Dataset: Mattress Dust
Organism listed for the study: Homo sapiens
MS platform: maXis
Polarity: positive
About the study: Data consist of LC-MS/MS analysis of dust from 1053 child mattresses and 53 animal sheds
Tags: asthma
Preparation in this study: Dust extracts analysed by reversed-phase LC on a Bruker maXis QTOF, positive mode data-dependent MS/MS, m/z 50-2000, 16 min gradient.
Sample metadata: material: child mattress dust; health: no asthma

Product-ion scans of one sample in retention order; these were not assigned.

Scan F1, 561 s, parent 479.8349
|MZ|rel. int.|
|-----|-----|
|437.2359|23|
|435.2180|24|
|419.2280|22|
|377.2142|38|
|375.1992|39|
|333.1882|72|
|289.1601|48|
|221.1343|27|
|177.1102|71|
|166.0875|33|
|144.0754|70|
|133.0864|100|

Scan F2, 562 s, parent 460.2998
|MZ|rel. int.|
|-----|-----|
|460.2990|100|
|457.7901|7|
|457.3474|7|
|457.3145|5|
|437.2382|8|
|421.2378|8|
|377.2083|5|
|333.1887|8|
|308.2996|4|
|289.1600|11|
|177.1100|7|
|144.0764|5|
|133.0834|4|

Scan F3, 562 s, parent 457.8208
|MZ|rel. int.|
|-----|-----|
|377.2118|54|
|289.1581|50|
|177.1094|100|
|166.0882|37|
|144.0758|86|
|133.0873|81|

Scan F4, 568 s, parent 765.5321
|MZ|rel. int.|
|-----|-----|
|765.5311|100|

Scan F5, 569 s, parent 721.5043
|MZ|rel. int.|
|-----|-----|
|721.5068|100|

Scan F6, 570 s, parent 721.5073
|MZ|rel. int.|
|-----|-----|
|721.5072|100|
|721.3943|1|

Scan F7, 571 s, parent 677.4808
|MZ|rel. int.|
|-----|-----|
|677.4807|100|

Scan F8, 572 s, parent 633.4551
|MZ|rel. int.|
|-----|-----|
|633.4544|100|

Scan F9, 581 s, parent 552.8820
|MZ|rel. int.|
|-----|-----|
|525.2797|35|
|377.2160|44|
|375.2100|39|
|177.1115|78|
|166.0869|54|
|144.0735|100|
|133.0842|42|
|117.0911|42|

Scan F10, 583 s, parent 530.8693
|MZ|rel. int.|
|-----|-----|
|529.3691|33|
|525.2887|38|
|419.2237|51|
|377.2144|55|
|375.1974|32|
|333.1907|39|
|289.1615|33|
|177.1104|63|
|166.0871|32|
|133.0844|100|
|124.0802|38|
|102.0652|50|

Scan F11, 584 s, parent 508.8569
|MZ|rel. int.|
|-----|-----|
|482.2607|23|
|481.2630|28|
|437.2334|22|
|421.2379|25|
|391.1891|24|
|377.2122|37|
|333.1836|44|
|289.1609|38|
|221.1338|27|
|188.1042|34|
|177.1097|100|
|166.0904|30|
|144.0755|52|
|133.0854|81|

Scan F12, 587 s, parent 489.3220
|MZ|rel. int.|
|-----|-----|
|489.3192|100|
|437.2281|7|
|435.2242|5|
|421.2354|4|
|413.2895|5|
|377.2105|4|
|221.1352|4|
|177.1140|10|
|166.0930|4|
|144.0742|11|
|133.0833|11|

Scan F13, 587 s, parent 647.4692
|MZ|rel. int.|
|-----|-----|
|647.4705|100|
|644.4385|5|

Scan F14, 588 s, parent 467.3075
|MZ|rel. int.|
|-----|-----|
|467.3068|100|
|464.2938|6|
|437.2347|5|
|333.1878|9|
|177.1092|6|
|166.0839|7|
|144.0752|6|
|133.0854|5|

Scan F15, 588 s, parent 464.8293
|MZ|rel. int.|
|-----|-----|
|437.2304|73|
|421.2327|45|
|377.2076|88|
|188.0993|54|
|144.0737|73|
|133.0844|100|

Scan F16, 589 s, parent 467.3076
|MZ|rel. int.|
|-----|-----|
|467.3057|100|
|464.8006|6|
|333.1897|7|
|144.0725|6|

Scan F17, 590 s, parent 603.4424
|MZ|rel. int.|
|-----|-----|
|603.4442|100|
|601.4179|2|

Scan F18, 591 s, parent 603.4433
|MZ|rel. int.|
|-----|-----|
|603.4430|100|
|601.4148|2|

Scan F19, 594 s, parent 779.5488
|MZ|rel. int.|
|-----|-----|
|779.5469|100|

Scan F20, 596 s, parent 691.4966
|MZ|rel. int.|
|-----|-----|
|691.4976|100|
|166.0852|4|

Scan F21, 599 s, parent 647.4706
|MZ|rel. int.|
|-----|-----|
|647.4714|100|
|177.1113|1|

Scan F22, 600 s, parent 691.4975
|MZ|rel. int.|
|-----|-----|
|691.4979|100|

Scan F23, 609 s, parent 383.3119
|MZ|rel. int.|
|-----|-----|
|383.3121|100|
|368.3869|12|
|338.3737|6|
|212.2345|2|

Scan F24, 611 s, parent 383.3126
|MZ|rel. int.|
|-----|-----|
|383.3132|100|
|368.3866|13|
|350.3776|4|
|338.3765|3|

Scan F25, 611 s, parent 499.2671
|MZ|rel. int.|
|-----|-----|
|499.2656|100|
|497.3336|5|
|496.8294|10|
|496.3304|9|
|142.9373|10|

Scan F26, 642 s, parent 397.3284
|MZ|rel. int.|
|-----|-----|
|397.3271|100|
|382.3995|15|
|352.3878|6|

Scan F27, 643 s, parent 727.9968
|MZ|rel. int.|
|-----|-----|
|421.2374|38|
|377.2138|36|
|341.3385|31|
|333.1903|68|
|265.1643|44|
|221.1385|42|
|210.1116|35|
|177.1129|100|
|166.0873|39|
|144.0752|85|
|133.0852|81|
|117.0899|59|

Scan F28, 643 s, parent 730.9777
|MZ|rel. int.|
|-----|-----|
|730.9750|100|
|377.2113|6|
|177.1110|8|
|166.0888|9|
|133.0854|8|

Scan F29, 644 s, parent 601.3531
|MZ|rel. int.|
|-----|-----|
|599.4484|4|
|322.1512|7|
|321.1492|28|
|281.1499|4|
|190.0582|10|
|189.0540|100|
|161.0955|10|
|161.0594|7|
|135.0431|10|

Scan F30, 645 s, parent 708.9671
|MZ|rel. int.|
|-----|-----|
|708.9647|100|
|701.4012|4|
|529.3598|3|
|421.2412|5|
|333.1868|4|
|265.1720|3|
|232.1253|3|
|188.1011|5|
|177.1128|6|
|166.0904|6|
|144.0758|8|
|133.0837|10|

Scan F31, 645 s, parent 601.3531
|MZ|rel. int.|
|-----|-----|
|599.4489|15|
|471.2107|3|
|322.1521|7|
|321.1488|24|
|296.0987|4|
|295.0974|12|
|281.1560|6|
|256.1097|8|
|253.1602|7|
|235.1096|3|
|215.1069|12|
|190.0569|19|
|189.0540|100|
|161.0945|16|
|161.0583|8|
|135.0442|18|

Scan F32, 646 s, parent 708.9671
|MZ|rel. int.|
|-----|-----|
|708.9647|100|
|421.2481|6|
|377.2084|7|
|333.1891|6|
|221.1382|7|
|177.1117|7|
|166.0866|8|
|144.0771|13|
|133.0844|10|

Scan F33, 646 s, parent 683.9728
|MZ|rel. int.|
|-----|-----|
|657.3609|28|
|421.2359|33|
|377.2139|65|
|221.1346|22|
|210.1132|40|
|188.1010|50|
|177.1112|91|
|166.0896|100|
|144.0751|83|
|133.0838|83|

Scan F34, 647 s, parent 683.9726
|MZ|rel. int.|
|-----|-----|
|658.3679|17|
|485.3450|24|
|421.2429|16|
|377.2146|26|
|333.1837|25|
|289.1633|18|
|287.1422|17|
|276.1548|20|
|265.1610|22|
|221.1348|53|
|210.1121|31|
|188.1024|24|
|177.1103|100|
|166.0882|59|
|144.0765|86|
|133.0839|87|
|131.0699|17|
|124.0771|28|

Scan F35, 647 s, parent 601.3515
|MZ|rel. int.|
|-----|-----|
|599.4474|17|
|471.2158|5|
|321.1468|5|
|297.1067|5|
|296.1014|20|
|295.0947|70|
|257.1135|20|
|256.1081|80|
|227.1077|8|
|216.1074|15|
|215.1055|100|
|189.0539|25|
|161.0956|17|
|161.0565|5|
|159.0460|6|
|136.0456|8|
|135.0434|56|
|121.0654|6|

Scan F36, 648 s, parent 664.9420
|MZ|rel. int.|
|-----|-----|
|664.9365|100|
|513.3745|2|
|463.2610|2|
|443.2978|2|
|421.2448|2|
|419.2222|2|
|377.2171|2|
|341.3357|2|
|289.1611|2|
|221.1340|4|
|210.1119|2|
|178.1151|3|
|177.1114|14|
|166.0878|4|
|144.0770|6|
|133.0862|7|

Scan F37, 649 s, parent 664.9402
|MZ|rel. int.|
|-----|-----|
|664.9394|100|
|613.3326|2|
|421.2407|3|
|419.2151|3|
|377.2155|3|
|333.1865|5|
|331.1768|2|
|305.1631|2|
|243.1173|2|
|221.1378|3|
|210.1184|4|
|188.0996|3|
|177.1122|7|
|166.0886|9|
|144.0757|8|
|134.0886|2|
|133.0838|7|

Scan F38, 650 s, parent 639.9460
|MZ|rel. int.|
|-----|-----|
|613.3435|35|
|501.3541|17|
|421.2372|47|
|378.2179|18|
|377.2192|44|
|375.1985|21|
|333.1894|62|
|331.1723|20|
|232.1274|23|
|221.1382|38|
|188.1042|22|
|177.1109|79|
|166.0889|80|
|144.0750|70|
|134.0866|23|
|133.0849|100|
|124.0815|17|
|117.0891|28|

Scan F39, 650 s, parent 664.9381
|MZ|rel. int.|
|-----|-----|
|664.9389|100|
|377.2146|10|
|177.1096|12|
|166.0886|15|
|144.0754|19|
|133.0848|10|

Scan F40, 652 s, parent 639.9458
|MZ|rel. int.|
|-----|-----|
|443.2957|18|
|422.2444|19|
|421.2420|34|
|419.2283|26|
|377.2099|62|
|331.1642|17|
|221.1395|24|
|188.1003|28|
|177.1113|58|
|166.0868|60|
|155.1015|42|
|146.0932|18|
|144.0774|81|
|133.0857|100|

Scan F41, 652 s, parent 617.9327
|MZ|rel. int.|
|-----|-----|
|615.4478|100|
|613.3422|26|
|499.3585|20|
|423.2441|15|
|421.2378|20|
|413.2833|15|
|377.2131|39|
|333.1904|21|
|289.1678|16|
|221.1387|31|
|210.1157|15|
|188.1008|29|
|177.1120|67|
|168.1155|14|
|166.0889|48|
|144.0750|65|
|133.0849|79|
|117.0897|15|

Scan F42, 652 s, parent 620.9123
|MZ|rel. int.|
|-----|-----|
|620.9117|100|
|614.3428|3|
|569.3194|2|
|422.2407|3|
|421.2365|2|
|378.2185|3|
|377.2155|5|
|334.1897|2|
|333.1886|3|
|232.1299|2|
|221.1386|3|
|210.1144|3|
|188.1027|3|
|177.1114|5|
|166.0898|6|
|144.0755|7|
|133.0864|3|

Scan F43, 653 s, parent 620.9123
|MZ|rel. int.|
|-----|-----|
|620.9119|100|
|613.3342|2|
|557.4141|2|
|513.3723|2|
|421.2388|2|
|419.2073|2|
|377.2160|4|
|375.1914|3|
|333.1894|3|
|289.1580|3|
|221.1390|5|
|210.1115|2|
|188.1030|2|
|177.1133|4|
|166.0883|4|
|144.0743|6|
|133.0840|4|

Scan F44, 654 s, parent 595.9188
|MZ|rel. int.|
|-----|-----|
|499.3575|14|
|463.2495|20|
|421.2402|40|
|419.2280|13|
|377.2136|33|
|333.1854|19|
|283.1738|15|
|265.1674|20|
|221.1348|37|
|199.1231|18|
|188.0995|20|
|177.1104|88|
|175.0938|18|
|166.0894|66|
|155.0975|21|
|144.0752|76|
|133.0854|100|
|131.0689|19|

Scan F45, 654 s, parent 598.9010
|MZ|rel. int.|
|-----|-----|
|598.8984|100|
|570.3148|3|
|377.2129|3|
|333.1939|4|
|331.1727|4|
|221.1376|4|
|177.1087|6|
|166.0872|7|
|144.0753|6|
|133.0859|3|

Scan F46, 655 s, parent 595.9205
|MZ|rel. int.|
|-----|-----|
|569.3109|26|
|515.3542|20|
|479.2442|16|
|435.2193|17|
|421.2356|17|
|419.2248|22|
|377.2143|38|
|334.1968|17|
|333.1848|36|
|331.1673|22|
|232.1269|21|
|221.1399|37|
|210.1156|34|
|188.1014|32|
|177.1095|79|
|166.0874|83|
|144.0752|86|
|133.0857|100|

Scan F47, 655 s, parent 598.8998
|MZ|rel. int.|
|-----|-----|
|598.8976|100|
|596.3393|2|
|570.3239|2|
|569.3147|2|
|471.3206|2|
|421.2379|2|
|419.2342|2|
|377.2138|2|
|333.1897|3|
|289.1571|2|
|221.1346|3|
|210.1140|2|
|188.1014|2|
|177.1120|3|
|167.0849|2|
|166.0884|5|
|144.0752|5|
|133.0841|5|

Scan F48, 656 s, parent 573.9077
|MZ|rel. int.|
|-----|-----|
|571.4226|34|
|569.3094|35|
|485.3585|27|
|377.2152|42|
|333.1926|42|
|309.1842|34|
|221.1371|40|
|188.1022|31|
|177.1118|88|
|166.0879|35|
|144.0749|72|
|133.0842|100|
|117.0915|32|
|102.0670|32|

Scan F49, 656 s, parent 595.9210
|MZ|rel. int.|
|-----|-----|
|515.3575|38|
|333.1870|39|
|221.1340|41|
|188.1013|45|
|178.1112|35|
|177.1122|44|
|166.0923|68|
|144.0752|55|
|133.0850|100|

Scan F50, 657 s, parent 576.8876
|MZ|rel. int.|
|-----|-----|
|576.8870|100|
|569.3130|4|
|377.2139|5|
|221.1362|4|
|188.1008|5|
|177.1113|5|
|166.0878|5|
|144.0754|9|
|131.0696|4|

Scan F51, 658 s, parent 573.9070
|MZ|rel. int.|
|-----|-----|
|571.4235|52|
|569.3188|21|
|501.3470|24|
|421.2473|20|
|419.2229|21|
|377.2118|19|
|375.1989|22|
|333.1896|18|
|289.1585|19|
|177.1134|36|
|166.0890|26|
|144.0771|38|
|133.0856|100|
|97.1003|19|

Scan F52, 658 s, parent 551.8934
|MZ|rel. int.|
|-----|-----|
|177.1103|41|
|166.5904|26|
|144.0753|81|
|133.0834|100|

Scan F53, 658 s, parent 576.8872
|MZ|rel. int.|
|-----|-----|
|576.8859|100|
|569.3065|8|
|377.2060|8|
|333.1905|8|
|177.1134|11|
|166.0882|9|
|133.0863|10|

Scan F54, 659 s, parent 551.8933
|MZ|rel. int.|
|-----|-----|
|525.2851|53|
|465.2643|23|
|421.2385|25|
|377.2160|53|
|333.1852|30|
|221.1382|29|
|188.1016|38|
|177.1120|79|
|166.0882|51|
|144.0746|85|
|133.0852|100|
|124.0781|20|

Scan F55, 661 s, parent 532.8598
|MZ|rel. int.|
|-----|-----|
|532.8596|100|
|531.3478|8|
|525.2867|6|
|481.2650|7|
|377.2140|8|
|333.1891|7|
|188.1032|7|
|177.1093|7|
|144.0768|8|
|133.0865|18|

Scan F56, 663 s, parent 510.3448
|MZ|rel. int.|
|-----|-----|
|510.3459|100|
|437.2432|3|
|333.1866|4|
|221.1368|6|
|177.1105|8|
|144.0759|4|
|133.0866|7|

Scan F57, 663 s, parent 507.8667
|MZ|rel. int.|
|-----|-----|
|481.2601|25|
|421.2337|31|
|333.1874|45|
|289.1708|33|
|221.1335|44|
|188.1009|31|
|177.1121|65|
|166.0867|36|
|144.0743|100|
|133.0865|73|

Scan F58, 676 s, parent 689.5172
|MZ|rel. int.|
|-----|-----|
|689.5174|100|
|687.5026|2|

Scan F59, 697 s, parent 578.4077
|MZ|rel. int.|
|-----|-----|
|176.0173|12|
|175.0146|100|
|125.0885|5|
|124.0850|34|

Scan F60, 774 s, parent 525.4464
|MZ|rel. int.|
|-----|-----|
|525.4459|100|
|523.4308|17|
